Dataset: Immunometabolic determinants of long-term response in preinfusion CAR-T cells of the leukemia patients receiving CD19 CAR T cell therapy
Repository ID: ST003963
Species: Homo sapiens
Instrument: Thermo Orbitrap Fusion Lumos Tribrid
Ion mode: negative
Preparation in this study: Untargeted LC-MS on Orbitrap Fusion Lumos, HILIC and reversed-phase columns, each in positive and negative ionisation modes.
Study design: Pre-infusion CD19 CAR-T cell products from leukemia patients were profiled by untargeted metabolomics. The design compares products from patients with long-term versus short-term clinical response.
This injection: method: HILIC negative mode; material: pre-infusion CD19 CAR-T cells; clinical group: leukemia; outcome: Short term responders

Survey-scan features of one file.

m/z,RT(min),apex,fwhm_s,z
198.9909,1.21,2.6e4,12,-
270.9769,1.21,2.5e4,4,-
113.9943,1.22,1.0e5,7,-
287.9791,1.22,9.3e4,10,-
287.9755,1.22,8.1e4,12,-
156.0013,1.22,6.2e4,206,-
246.9401,1.22,4.9e4,6,-
310.9021,1.22,4.8e4,12,-
174.9547,1.22,3.1e4,7,-
84.9512,1.23,2.3e5,9,-
116.9341,1.23,2.1e5,3,-
207.0117,1.23,1.8e5,20,1
99.0200,1.23,1.8e5,17,-
199.0076,1.23,1.7e5,18,1
233.9242,1.23,8.5e4,12,-
138.9408,1.23,6.0e4,26,-
173.9576,1.23,4.1e4,15,-
96.9601,1.23,3.9e4,21,-
186.9735,1.23,3.4e4,9,-
197.9939,1.23,3.0e4,10,-
334.9385,1.23,2.6e4,8,-
116.0099,1.24,1.0e5,12,-
124.9914,1.24,9.8e4,9,-
292.8914,1.24,8.8e4,13,-
292.9458,1.24,6.2e4,12,-
234.9216,1.24,6.0e4,13,-
135.9500,1.24,4.7e4,5,-
257.9605,1.24,4.3e4,13,-
316.9820,1.24,3.9e4,8,-
130.9573,1.24,3.1e4,12,-
272.8832,1.24,2.8e4,3,-
112.9808,1.25,4.4e4,5,-
258.9578,1.25,3.0e4,12,-
202.1087,1.26,5.9e4,3,-
113.9890,1.27,1.9e5,5,-
112.9810,1.27,6.2e4,5,-
113.9943,1.28,1.3e5,9,-
118.9269,1.28,1.1e5,12,-
158.9118,1.29,1.6e5,139,-
118.0047,1.29,6.7e4,140,-
257.9387,1.29,4.0e4,20,-
114.9341,1.30,2.0e5,134,-
202.4760,1.30,5.1e4,3,-
409.1080,1.30,2.9e4,3,-
116.0099,1.31,1.0e5,3,-
131.0350,1.32,5.3e4,9,-
135.9709,1.32,4.1e4,135,-
112.9893,1.33,1.7e5,3,-
118.9269,1.33,1.3e5,6,-
158.9447,1.33,4.1e4,10,-
178.2942,1.33,2.8e4,5,-
109.9996,1.33,2.7e4,126,-
202.0580,1.35,8.2e4,3,-
201.6843,1.35,7.9e4,10,-
202.0430,1.35,7.1e4,4,-
202.0612,1.36,2.2e5,4,-
125.9289,1.36,5.7e4,96,-
201.3520,1.36,5.1e4,6,-
202.1128,1.36,3.4e4,4,-
153.0899,1.36,2.8e4,3,-
216.8537,1.37,4.1e4,33,-
83.0251,1.38,2.0e5,7,-
213.0555,1.38,2.0e5,3,1
139.9381,1.39,2.0e5,26,-
112.9825,1.39,6.3e4,8,-
112.9718,1.40,3.2e4,8,-
132.9002,1.40,2.5e4,52,-
116.0099,1.42,1.0e5,8,-
162.9138,1.42,6.1e4,24,-
161.0105,1.43,6.7e4,158,-
116.9340,1.44,1.8e5,2,-
160.9114,1.44,1.5e5,136,-
159.9192,1.44,3.0e4,21,-
112.9893,1.45,1.7e5,10,-
356.1716,1.45,7.7e4,4,-
201.6819,1.45,4.6e4,11,-
237.1089,1.45,2.6e4,2,-
115.0037,1.46,2.7e5,65,-
113.9943,1.46,1.5e5,29,-
88.0149,1.46,4.6e4,5,-
71.0138,1.47,3.4e4,32,-
100.0040,1.48,1.8e5,38,-
111.0200,1.48,1.6e5,9,-
293.9435,1.49,2.8e4,20,-
241.8987,1.50,5.7e4,7,-
202.1215,1.50,2.7e4,4,-
124.9840,1.51,1.2e5,20,-
162.9399,1.51,3.6e4,24,-
231.9434,1.51,2.9e4,13,-
243.8993,1.52,3.5e4,7,-
201.6856,1.53,9.0e4,5,-
214.8796,1.53,6.8e4,10,-
210.9995,1.53,5.2e4,119,-
398.1235,1.53,4.3e4,22,-
201.9069,1.53,5.9e4,17,-
85.0063,1.53,3.6e4,10,-
129.0193,1.55,2.0e5,17,-
202.0382,1.56,6.1e4,4,-
143.9914,1.57,8.5e4,98,-
194.9060,1.59,2.3e5,24,-
202.0526,1.59,9.4e4,2,-
179.0543,1.59,9.0e4,34,-
195.9062,1.59,5.0e4,5,-
202.0581,1.60,1.1e5,7,-
88.0150,1.60,5.4e4,7,-
112.9813,1.60,5.1e4,10,-
202.1229,1.62,2.5e4,4,-
116.9342,1.62,2.5e5,10,-
201.3520,1.62,5.1e4,17,-
202.0455,1.63,7.5e4,9,-
202.0239,1.63,3.8e4,5,-
202.1154,1.63,2.5e4,12,-
202.4751,1.64,6.1e4,4,-
158.9426,1.64,4.0e4,7,-
123.9021,1.65,2.2e5,4,-
112.9991,1.66,2.7e5,21,-
297.1342,1.66,5.2e4,25,-
225.1128,1.66,2.5e4,68,-
202.0609,1.67,2.4e5,5,-
131.0349,1.67,5.1e4,3,-
270.2073,1.67,4.9e4,25,-
372.9718,1.67,4.4e4,42,-
158.8710,1.67,3.9e4,42,-
135.9481,1.67,3.6e4,9,-
187.8614,1.67,2.6e4,27,-
123.9020,1.68,2.3e5,2,-
112.9893,1.68,1.3e5,3,-
202.4724,1.69,6.0e4,5,-
101.0244,1.70,2.0e5,22,-
272.8831,1.70,4.3e4,6,-
123.9021,1.72,2.5e5,5,-
131.0349,1.72,5.2e4,6,-
133.9918,1.73,2.7e5,6,-
166.0145,1.73,7.6e4,38,-
202.0548,1.74,1.1e5,4,-
118.9269,1.74,1.0e5,11,-
202.1058,1.74,7.7e4,6,-
173.1183,1.74,4.8e4,32,-
236.9530,1.74,4.3e4,20,-
202.0358,1.74,4.2e4,5,-
285.8880,1.74,3.9e4,54,-
114.9492,1.75,9.4e4,131,-
160.9432,1.75,5.3e4,123,-
121.0295,1.78,2.4e5,2,-
146.9084,1.78,3.9e4,111,-
85.0067,1.78,3.6e4,10,-
134.8946,1.78,2.3e5,4,-
202.0583,1.79,1.3e5,5,-
88.0150,1.79,6.0e4,14,-
178.2910,1.79,4.4e4,6,-
83.0265,1.79,2.8e4,4,-
123.9021,1.80,2.7e5,10,-
158.9458,1.80,6.0e4,7,-
131.0348,1.80,5.4e4,3,-
158.9453,1.80,3.5e4,11,-
94.0047,1.80,3.4e4,134,-
112.9896,1.81,1.5e5,8,-
135.9492,1.81,6.3e4,20,-
136.0404,1.81,4.3e4,7,-
275.0358,1.81,3.4e4,62,-
255.8218,1.81,2.8e4,28,-
141.9376,1.82,7.2e4,71,-
202.0512,1.82,5.8e4,9,-
241.1805,1.82,2.5e4,14,-
156.9446,1.83,1.9e5,134,-
112.9824,1.83,5.6e4,12,-
288.0184,1.83,4.7e4,165,-
214.1445,1.83,4.6e4,14,-
182.0093,1.83,2.9e4,101,-
111.0200,1.84,2.0e5,21,-
263.9496,1.84,1.9e5,88,1
80.9743,1.84,2.6e4,17,-
202.1252,1.86,2.5e4,29,-
116.9342,1.87,2.8e5,4,-
202.4753,1.87,6.6e4,9,-
80.9651,1.87,5.9e4,25,-
84.0284,1.87,4.8e4,23,-
180.0339,1.87,3.4e4,43,-
238.9126,1.88,4.7e4,47,-
202.0612,1.89,2.2e5,19,-
118.9269,1.89,1.0e5,2,-
138.9408,1.89,9.1e4,57,-
164.9513,1.89,3.5e4,38,-
202.0346,1.89,3.1e4,5,-
157.0256,1.89,2.6e4,75,-
80.9743,1.90,3.1e4,18,-
162.9560,1.91,7.1e4,61,-
131.0350,1.91,6.3e4,9,-
115.0401,1.92,2.8e5,3,-
116.0254,1.92,1.5e5,155,-
202.0545,1.92,1.3e5,6,-
116.0099,1.92,1.0e5,25,-
193.8803,1.92,3.2e4,50,-
109.9421,1.93,2.7e5,69,-
113.9943,1.93,1.2e5,9,-
164.0213,1.93,1.1e5,35,-
88.0150,1.93,6.0e4,13,-
136.9421,1.93,5.9e4,56,-
235.8700,1.94,3.2e4,53,-
305.9867,1.94,2.9e4,65,-
171.9579,1.94,2.9e4,26,-
160.9356,1.95,2.6e5,88,-
184.9380,1.95,1.5e5,58,-
195.0495,1.95,1.3e5,24,-
111.9375,1.95,1.1e5,50,-
287.9791,1.95,9.2e4,40,-
287.9754,1.95,7.8e4,40,-
119.9761,1.95,4.1e4,48,-
334.9384,1.95,2.9e4,37,-
159.9426,1.97,6.9e4,126,-
186.9335,1.99,5.8e4,57,-
178.2922,1.99,4.9e4,4,-
103.9567,1.99,4.4e4,111,-
89.8136,1.99,3.8e4,9,-
112.9991,2.01,2.7e5,10,-
123.9020,2.02,2.5e5,5,-
112.9889,2.02,1.6e5,6,-
288.0130,2.02,1.2e5,208,-
288.0090,2.02,1.1e5,11,-
135.9498,2.02,7.7e4,4,-
131.0349,2.02,6.7e4,4,-
85.0060,2.02,3.4e4,6,-
130.0254,2.02,2.9e4,17,-
291.1997,2.02,2.6e4,13,-
116.9342,2.03,2.8e5,3,-
112.9897,2.03,1.4e5,7,-
159.1026,2.03,3.7e4,48,-
276.9313,2.04,2.5e4,72,-
112.9823,2.05,5.8e4,7,-
323.9610,2.05,4.5e4,141,-
130.0591,2.05,3.2e4,39,-
202.4771,2.05,2.6e4,4,-
123.9021,2.05,2.5e5,4,-
94.9806,2.05,2.3e5,16,-
113.9942,2.05,1.1e5,4,-
201.6830,2.05,7.1e4,14,-
173.0041,2.05,3.8e4,101,-
268.9422,2.05,2.6e4,56,-
352.2129,2.05,2.5e4,31,-
93.0094,2.06,2.6e5,4,1
202.0571,2.06,1.6e5,6,-
98.0247,2.06,1.4e5,77,-
203.9727,2.06,4.5e4,209,-
130.9573,2.06,3.5e4,82,-
200.9122,2.06,2.7e4,5,-
202.0612,2.07,1.8e5,7,-
127.8973,2.08,4.7e4,80,-
118.9269,2.09,1.1e5,86,-
119.9470,2.09,6.4e4,59,-
134.8653,2.09,2.5e4,64,-
149.9447,2.10,5.0e4,105,-
95.0251,2.12,1.3e5,21,-
116.0099,2.12,7.9e4,37,-
316.9819,2.12,2.6e4,61,-
202.0582,2.13,9.6e4,4,-
131.0349,2.13,5.9e4,7,-
202.1088,2.13,4.9e4,16,-
88.0149,2.13,4.5e4,4,-
112.9893,2.13,1.5e5,9,-
135.9499,2.13,7.0e4,8,-
158.9426,2.13,3.6e4,6,-
101.0244,2.14,2.0e5,29,-
147.9465,2.14,9.8e4,119,-
272.8831,2.14,3.8e4,10,-
85.0062,2.14,3.7e4,16,-
113.9889,2.15,2.0e5,80,-
135.9512,2.15,4.1e4,12,-
314.9281,2.15,2.8e4,54,-
135.9480,2.17,5.4e4,9,-
85.0066,2.17,3.7e4,9,-
93.0094,2.18,2.8e5,7,-
202.0994,2.18,1.4e5,3,-
150.0561,2.18,2.8e4,73,-
202.0963,2.19,1.6e5,10,-
202.4733,2.19,8.7e4,12,-
202.8096,2.19,5.7e4,6,-
158.9450,2.19,5.2e4,10,-
199.1711,2.19,2.5e4,3,-
131.0349,2.21,5.6e4,3,-
202.0369,2.21,5.2e4,9,-
88.0148,2.21,4.6e4,3,-
137.0948,2.21,3.8e4,40,-
215.0417,2.21,3.3e4,9,-
80.9743,2.23,2.9e4,17,-
116.9342,2.24,2.8e5,3,-
112.9901,2.24,1.1e5,11,-
112.9807,2.24,5.5e4,4,-
195.9063,2.24,3.1e4,12,-
232.9793,2.24,3.0e4,22,-
287.9754,2.25,7.8e4,11,-
94.9806,2.26,2.2e5,41,-
125.9000,2.26,1.2e5,102,-
287.9790,2.26,8.1e4,11,-
123.9021,2.28,2.6e5,15,-
131.0349,2.28,5.4e4,6,-
112.9821,2.28,5.3e4,6,-
88.0149,2.28,4.4e4,5,-
132.8678,2.28,4.7e4,66,-
202.0167,2.28,2.6e4,5,-
202.0497,2.29,5.8e4,7,-
112.9991,2.32,2.5e5,5,-
112.9893,2.33,1.6e5,7,-
158.9426,2.33,3.3e4,4,-
116.9342,2.34,2.7e5,6,-
135.9500,2.34,6.0e4,6,-
85.0059,2.34,3.0e4,5,-
202.0613,2.35,2.3e5,11,-
113.9942,2.35,1.0e5,10,-
161.9356,2.35,3.7e4,77,-
123.9020,2.36,2.2e5,2,-
88.0149,2.36,3.5e4,9,-
112.9824,2.37,5.4e4,14,-
202.0449,2.39,4.0e4,4,-
195.9063,2.39,2.9e4,5,-
135.9499,2.41,5.9e4,9,-
158.9466,2.41,5.2e4,9,-
201.6810,2.41,4.0e4,5,-
243.0065,2.41,2.7e4,26,-
112.9894,2.42,1.6e5,3,-
115.0400,2.43,2.7e5,6,-
131.0349,2.44,5.5e4,7,-
168.0666,2.44,4.0e4,54,-
113.9942,2.45,1.1e5,3,-
114.9898,2.45,5.2e4,136,-
202.4754,2.45,7.3e4,12,-
202.1024,2.46,9.2e4,3,-
201.3520,2.46,4.8e4,3,-
89.8136,2.46,3.8e4,15,-
116.9342,2.47,2.6e5,4,-
163.1328,2.47,4.5e4,40,-
156.9985,2.47,3.8e4,186,-
202.0250,2.47,3.5e4,6,-
100.0040,2.49,1.6e5,166,-
202.0187,2.49,2.7e4,4,-
102.0098,2.50,8.4e4,192,-
131.0349,2.50,5.3e4,5,-
154.0509,2.51,2.5e4,22,-
112.9895,2.53,1.5e5,3,-
136.1219,2.53,7.2e4,37,-
133.0852,2.53,6.8e4,23,-
158.9462,2.53,4.8e4,8,-
208.0468,2.53,2.6e4,23,-
113.9942,2.53,9.8e4,7,-
177.0751,2.53,4.3e4,22,-
92.9749,2.55,1.1e5,203,-
88.0147,2.55,2.5e4,5,-
202.0557,2.56,5.6e4,4,-
213.1133,2.56,2.7e4,46,-
272.8832,2.56,2.7e4,14,-
243.0065,2.56,2.6e4,20,-
116.9343,2.57,2.8e5,13,-
202.1055,2.57,5.2e4,11,-
353.0490,2.57,4.2e4,32,-
195.9063,2.57,2.6e4,5,-
135.9503,2.58,4.5e4,18,-
178.8444,2.58,2.5e4,34,-
202.1165,2.59,2.9e4,8,-
202.0163,2.59,2.7e4,4,-
158.9447,2.60,4.3e4,17,-
101.0244,2.61,2.1e5,5,-
164.0354,2.61,2.5e4,65,-
204.0855,2.62,4.7e4,29,-
167.8516,2.62,4.1e4,43,-
178.2921,2.62,4.1e4,2,-
131.0349,2.63,5.8e4,8,-
123.9021,2.64,2.0e5,6,-
201.6863,2.64,6.9e4,11,-
202.4758,2.64,5.6e4,5,-
129.9895,2.64,3.2e4,121,-
88.0148,2.64,2.9e4,12,-
257.9471,2.65,5.2e4,95,-
186.1135,2.65,4.7e4,116,-
112.9991,2.66,2.7e5,5,-
202.0612,2.68,1.7e5,25,-
202.0471,2.69,6.1e4,6,-
202.1135,2.69,3.5e4,12,-
112.9893,2.69,1.7e5,5,-
113.9942,2.69,8.7e4,2,-
135.9499,2.70,4.7e4,11,-
116.0099,2.74,6.5e4,32,-
165.0192,2.75,2.3e5,152,-
123.9021,2.75,2.0e5,7,-
178.2921,2.76,3.5e4,14,-
140.9862,2.76,3.0e4,47,-
116.9342,2.77,2.4e5,3,-
113.9889,2.77,1.9e5,74,-
112.9821,2.77,4.8e4,9,-
85.0066,2.77,3.3e4,10,-
85.0059,2.79,3.2e4,10,-
85.9996,2.81,5.1e4,119,-
272.8832,2.81,2.7e4,12,-
213.1131,2.81,2.5e4,31,-
202.0580,2.82,1.9e5,4,-
98.0247,2.83,1.5e5,27,-
113.9943,2.83,9.2e4,16,-
88.0149,2.83,2.6e4,7,-
139.0640,2.84,2.6e4,97,-
94.9806,2.85,2.0e5,18,-
139.9381,2.85,1.7e5,15,-
288.0090,2.86,1.1e5,18,-
